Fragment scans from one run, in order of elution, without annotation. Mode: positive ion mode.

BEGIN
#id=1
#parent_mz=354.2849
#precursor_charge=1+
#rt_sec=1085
mass/charge    Rel. Int.
-----------------------------
337.189        35
336.293        12
309.267        5
175.051        71
103.064        100
END

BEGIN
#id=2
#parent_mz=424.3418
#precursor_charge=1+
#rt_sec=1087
mass/charge    Rel. Int.
-----------------------------
407.352        59
406.273        21
379.272        16
366.199        7
365.248        100
270.326        4
263.212        19
245.225        9
END

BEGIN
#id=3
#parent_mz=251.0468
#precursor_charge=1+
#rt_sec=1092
mass/charge    Rel. Int.
-----------------------------
233.182        100
215.259        20
209.019        15
207.206        5
193.214        11
191.107        12
177.204        8
175.134        23
141.170        5
137.137        6
135.058        4
123.127        9
117.108        15
END

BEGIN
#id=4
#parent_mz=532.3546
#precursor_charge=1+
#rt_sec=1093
mass/charge    Rel. Int.
-----------------------------
487.980        5
487.293        100
431.269        21
391.349        12
END

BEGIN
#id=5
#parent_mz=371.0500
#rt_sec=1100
mass/charge    Rel. Int.
-----------------------------
371.054        6
353.044        4
329.007        11
310.997        10
268.950        8
195.036        100
116.968        14
END

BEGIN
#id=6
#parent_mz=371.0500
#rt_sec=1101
mass/charge    Rel. Int.
-----------------------------
355.037        10
353.107        12
330.157        100
328.963        48
311.168        9
294.991        5
259.075        17
241.126        4
194.979        11
END

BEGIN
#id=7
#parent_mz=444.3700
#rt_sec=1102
mass/charge    Rel. Int.
-----------------------------
427.325        23
426.330        36
409.037        6
400.403        6
399.235        92
386.377        19
385.295        100
384.370        15
381.246        55
373.253        10
368.328        8
367.299        53
365.355        5
363.244        18
341.100        6
339.255        7
311.163        7
297.194        11
290.326        6
283.160        15
269.215        12
265.195        32
255.166        10
247.284        15
241.174        5
239.059        6
181.105        6
145.037        40
END

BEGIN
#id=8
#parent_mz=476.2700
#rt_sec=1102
mass/charge    Rel. Int.
-----------------------------
476.274        17
433.233        100
415.222        14
313.274        5
END

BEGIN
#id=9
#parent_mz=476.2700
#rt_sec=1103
mass/charge    Rel. Int.
-----------------------------
458.251        20
433.227        83
416.196        4
415.235        100
END

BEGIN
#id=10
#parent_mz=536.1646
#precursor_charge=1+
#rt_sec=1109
mass/charge    Rel. Int.
-----------------------------
415.037        48
359.029        16
344.976        24
341.018        11
326.966        7
299.062        100
281.051        82
239.095        6
225.043        4
223.064        10
221.084        13
167.055        12
149.045        54
147.066        5
END

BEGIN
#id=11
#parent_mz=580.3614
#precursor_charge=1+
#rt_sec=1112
mass/charge    Rel. Int.
-----------------------------
562.317        22
535.349        23
524.208        6
522.511        10
439.305        21
183.983        100
END

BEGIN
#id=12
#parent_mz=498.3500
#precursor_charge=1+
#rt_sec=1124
mass/charge    Rel. Int.
-----------------------------
498.346        26
480.335        12
437.203        21
186.078        32
185.077        44
184.073        100
167.980        5
105.110        17
104.107        57
END

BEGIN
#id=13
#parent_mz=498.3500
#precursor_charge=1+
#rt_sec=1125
mass/charge    Rel. Int.
-----------------------------
481.326        9
480.367        100
453.285        10
437.242        17
435.378        12
186.022        6
185.049        7
184.044        18
104.055        7
END

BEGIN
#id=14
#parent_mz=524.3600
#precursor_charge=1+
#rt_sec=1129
mass/charge    Rel. Int.
-----------------------------
507.139        6
506.368        83
505.410        100
186.019        4
185.041        13
184.032        33
END

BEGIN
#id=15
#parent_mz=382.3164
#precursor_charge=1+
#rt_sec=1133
mass/charge    Rel. Int.
-----------------------------
365.163        15
364.277        87
347.207        6
346.310        13
337.192        30
336.124        5
324.264        4
322.267        10
319.236        7
175.052        56
103.058        100
END

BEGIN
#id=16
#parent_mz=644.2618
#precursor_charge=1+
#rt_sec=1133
mass/charge    Rel. Int.
-----------------------------
504.344        12
483.248        11
305.980        20
288.978        13
226.014        11
185.098        100
146.982        7
126.025        5
104.107        27
END

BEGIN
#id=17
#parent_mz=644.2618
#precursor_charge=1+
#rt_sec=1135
mass/charge    Rel. Int.
-----------------------------
627.428        9
626.328        54
600.468        100
585.221        13
504.424        10
225.963        7
END

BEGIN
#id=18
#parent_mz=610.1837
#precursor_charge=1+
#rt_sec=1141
mass/charge    Rel. Int.
-----------------------------
425.326        5
418.995        7
415.037        9
400.985        11
355.070        100
344.976        5
299.062        17
285.010        30
281.051        16
266.999        4
239.095        12
221.084        28
184.073        37
149.045        15
100.112        5
END

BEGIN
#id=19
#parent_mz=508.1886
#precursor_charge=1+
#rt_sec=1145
mass/charge    Rel. Int.
-----------------------------
367.284        100
355.069        14
339.289        7
299.062        17
297.084        5
281.051        12
223.063        27
184.073        7
155.010        6
149.045        5
104.107        8
END

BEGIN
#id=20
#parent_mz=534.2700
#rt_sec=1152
mass/charge    Rel. Int.
-----------------------------
433.153        100
377.091        26
335.177        18
279.114        9
END

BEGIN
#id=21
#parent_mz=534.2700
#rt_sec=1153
mass/charge    Rel. Int.
-----------------------------
489.112        19
478.191        45
433.771        5
433.137        100
END

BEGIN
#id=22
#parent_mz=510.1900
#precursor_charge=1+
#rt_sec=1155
mass/charge    Rel. Int.
-----------------------------
492.292        5
464.941        100
447.100        58
373.030        28
372.089        4
299.012        9
297.059        5
225.075        5
222.962        7
166.899        4
148.960        4
END

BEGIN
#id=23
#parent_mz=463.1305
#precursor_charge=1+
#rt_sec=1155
mass/charge    Rel. Int.
-----------------------------
446.990        4
446.160        100
445.085        56
427.360        6
420.413        14
419.325        10
418.211        5
403.072        7
297.150        5
197.090        10
193.004        4
END

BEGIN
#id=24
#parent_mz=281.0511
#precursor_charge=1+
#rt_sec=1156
mass/charge    Rel. Int.
-----------------------------
265.214        5
264.303        33
263.240        100
245.255        28
235.282        7
221.178        9
211.021        9
205.177        4
135.037        6
123.158        6
END

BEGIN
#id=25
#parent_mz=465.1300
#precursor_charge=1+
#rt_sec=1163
mass/charge    Rel. Int.
-----------------------------
448.268        22
447.399        42
446.424        10
429.313        5
420.365        17
409.095        48
407.727        7
307.180        5
258.940        100
213.063        32
171.145        5
113.106        4
END

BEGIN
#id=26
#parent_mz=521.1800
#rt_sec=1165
mass/charge    Rel. Int.
-----------------------------
512.984        100
512.244        5
505.132        7
504.205        7
503.370        52
502.352        38
489.227        9
487.184        4
485.469        4
478.364        5
477.330        10
476.322        17
475.553        14
471.062        5
465.315        5
461.339        7
459.225        5
458.202        9
445.199        7
414.854        5
314.329        6
313.350        14
282.985        11
184.069        14
END

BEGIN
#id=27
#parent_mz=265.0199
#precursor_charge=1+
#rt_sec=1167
mass/charge    Rel. Int.
-----------------------------
248.210        7
247.229        100
246.260        5
229.254        10
223.254        11
219.259        5
209.178        5
207.234        10
205.114        11
189.201        7
181.119        5
177.200        6
149.105        12
127.144        5
123.003        6
95.111         5
END

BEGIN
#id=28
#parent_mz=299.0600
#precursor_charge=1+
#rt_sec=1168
mass/charge    Rel. Int.
-----------------------------
283.040        100
282.247        10
281.151        26
267.249        11
263.242        6
257.109        4
239.165        10
225.120        5
211.205        5
199.052        8
END

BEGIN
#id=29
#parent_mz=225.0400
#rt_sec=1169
mass/charge    Rel. Int.
-----------------------------
208.959        100
207.058        50
197.041        5
189.166        11
183.058        18
179.168        10
165.071        4
END

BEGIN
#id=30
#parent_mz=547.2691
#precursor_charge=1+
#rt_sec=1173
mass/charge    Rel. Int.
-----------------------------
530.420        54
529.400        100
528.356        27
511.600        8
503.359        6
502.343        6
491.217        41
489.533        9
487.330        16
484.451        13
466.472        5
465.301        8
459.499        15
446.371        8
442.440        7
433.456        5
417.418        4
407.376        13
362.306        20
343.282        4
341.175        5
339.306        6
337.223        6
293.264        12
237.242        4
184.069        6
END

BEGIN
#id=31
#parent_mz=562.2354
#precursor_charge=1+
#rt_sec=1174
mass/charge    Rel. Int.
-----------------------------
545.401        18
544.471        100
543.712        17
532.466        9
528.649        11
526.378        15
518.013        10
517.160        21
514.113        12
506.303        21
504.363        90
503.440        37
502.413        31
499.307        25
481.362        11
464.379        11
463.410        10
461.371        15
445.462        12
421.434        66
390.248        26
366.335        7
341.274        8
324.184        16
313.323        11
306.195        13
243.257        7
180.174        7
END

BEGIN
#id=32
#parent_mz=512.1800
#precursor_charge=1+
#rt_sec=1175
mass/charge    Rel. Int.
-----------------------------
495.487        17
494.393        19
493.394        21
469.415        4
468.309        5
467.191        100
466.473        55
465.468        9
456.123        19
455.186        8
449.153        87
448.018        9
375.107        24
374.173        12
373.134        12
301.129        8
300.062        4
299.047        8
225.103        8
224.155        4
184.119        7
150.979        5
148.954        5
END

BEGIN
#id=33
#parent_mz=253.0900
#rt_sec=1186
mass/charge    Rel. Int.
-----------------------------
235.954        6
235.117        100
217.206        18
210.981        50
207.238        12
197.183        8
195.111        19
193.118        14
177.058        6
169.103        5
151.116        5
END

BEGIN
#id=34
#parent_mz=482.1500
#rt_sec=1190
mass/charge    Rel. Int.
-----------------------------
241.103        5
240.100        8
184.073        15
181.026        6
105.110        10
104.107        100
END

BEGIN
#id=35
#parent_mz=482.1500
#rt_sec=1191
mass/charge    Rel. Int.
-----------------------------
465.361        100
464.314        55
437.312        24
422.348        5
419.356        7
341.333        4
241.024        7
240.036        13
184.067        7
180.999        11
105.117        5
104.037        52
END

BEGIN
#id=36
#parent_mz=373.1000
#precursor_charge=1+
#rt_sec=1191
mass/charge    Rel. Int.
-----------------------------
357.068        53
301.059        7
287.007        100
286.010        15
285.010        25
284.267        16
283.264        82
268.995        16
266.999        5
END

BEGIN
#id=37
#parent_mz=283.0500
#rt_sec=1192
mass/charge    Rel. Int.
-----------------------------
267.314        16
265.243        100
247.259        20
241.168        5
237.271        5
227.230        6
225.133        7
199.158        6
123.089        4
109.141        5
END

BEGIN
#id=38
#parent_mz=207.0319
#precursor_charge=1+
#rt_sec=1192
mass/charge    Rel. Int.
-----------------------------
207.032        100
192.979        4
164.930        5
125.071        62
END

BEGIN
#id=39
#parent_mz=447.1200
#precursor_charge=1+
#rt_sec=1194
mass/charge    Rel. Int.
-----------------------------
431.081        5
371.082        5
361.026        100
360.029        16
359.029        17
343.016        66
342.018        14
341.014        13
326.983        9
227.039        5
225.043        10
209.008        4
167.055        5
151.042        13
150.043        6
149.045        38
END

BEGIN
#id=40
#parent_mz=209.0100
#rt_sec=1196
mass/charge    Rel. Int.
-----------------------------
191.179        93
191.142        95
191.105        100
167.998        42
163.113        56
149.133        61
148.958        52
135.117        61
128.955        38
125.864        35
109.101        51
END

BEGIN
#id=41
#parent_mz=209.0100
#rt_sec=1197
mass/charge    Rel. Int.
-----------------------------
194.085        6
193.040        25
191.863        7
191.152        100
167.098        16
163.211        5
153.153        5
152.039        5
151.029        9
149.005        17
139.083        12
137.097        7
132.991        8
123.113        5
END

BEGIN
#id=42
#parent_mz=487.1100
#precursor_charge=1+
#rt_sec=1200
mass/charge    Rel. Int.
-----------------------------
469.466        17
451.226        4
442.408        13
441.350        11
431.205        31
424.317        5
280.986        100
235.122        64
END

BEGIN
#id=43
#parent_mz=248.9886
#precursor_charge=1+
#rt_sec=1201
mass/charge    Rel. Int.
-----------------------------
239.070        7
232.188        7
231.237        100
221.088        11
216.219        5
208.182        16
207.036        24
206.163        7
205.166        22
203.257        16
193.115        13
192.186        7
191.123        22
189.084        7
179.156        13
173.177        17
161.075        29
137.067        6
133.142        4
END

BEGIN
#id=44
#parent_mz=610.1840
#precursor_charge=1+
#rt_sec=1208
mass/charge    Rel. Int.
-----------------------------
425.327        4
418.996        6
415.037        9
400.985        11
355.070        100
344.976        5
299.062        17
285.010        29
281.051        14
266.999        5
239.095        12
221.084        28
184.073        12
149.045        17
END

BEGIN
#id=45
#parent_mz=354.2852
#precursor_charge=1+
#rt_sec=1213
mass/charge    Rel. Int.
-----------------------------
337.251        37
309.273        5
267.002        12
175.035        71
103.045        100
END

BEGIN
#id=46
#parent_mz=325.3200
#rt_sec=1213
mass/charge    Rel. Int.
-----------------------------
307.258        100
237.103        53
236.017        46
229.171        43
184.886        64
152.999        42
149.132        50
137.133        70
123.117        74
109.101        96
92.995         45
92.985         41
END

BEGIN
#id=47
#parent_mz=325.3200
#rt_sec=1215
mass/charge    Rel. Int.
-----------------------------
308.242        12
307.240        100
293.021        12
290.184        5
289.262        21
281.183        13
280.233        16
279.268        14
267.125        17
266.003        8
265.180        11
263.226        4
249.209        7
237.087        7
204.894        7
193.158        4
191.241        4
181.098        7
179.092        4
151.139        6
123.029        7
END

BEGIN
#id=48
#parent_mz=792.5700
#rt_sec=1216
mass/charge    Rel. Int.
-----------------------------
607.557        47
606.557        7
605.547        8
184.073        100
151.153        4
END

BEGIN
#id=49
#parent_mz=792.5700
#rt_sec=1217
mass/charge    Rel. Int.
-----------------------------
774.460        8
651.627        5
607.588        100
606.567        18
605.564        13
END

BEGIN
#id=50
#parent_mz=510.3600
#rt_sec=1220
mass/charge    Rel. Int.
-----------------------------
493.324        4
492.337        100
465.204        15
447.137        6
184.014        26
END

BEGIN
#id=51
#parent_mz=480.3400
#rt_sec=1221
mass/charge    Rel. Int.
-----------------------------
463.427        4
462.328        100
435.283        19
417.305        13
339.296        35
274.039        5
273.029        13
240.061        13
181.047        7
104.068        16
END

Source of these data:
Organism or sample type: Mus musculus
Mass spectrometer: LTQ Orbitrap Velos
Material: lung
Time: 7 days
Method: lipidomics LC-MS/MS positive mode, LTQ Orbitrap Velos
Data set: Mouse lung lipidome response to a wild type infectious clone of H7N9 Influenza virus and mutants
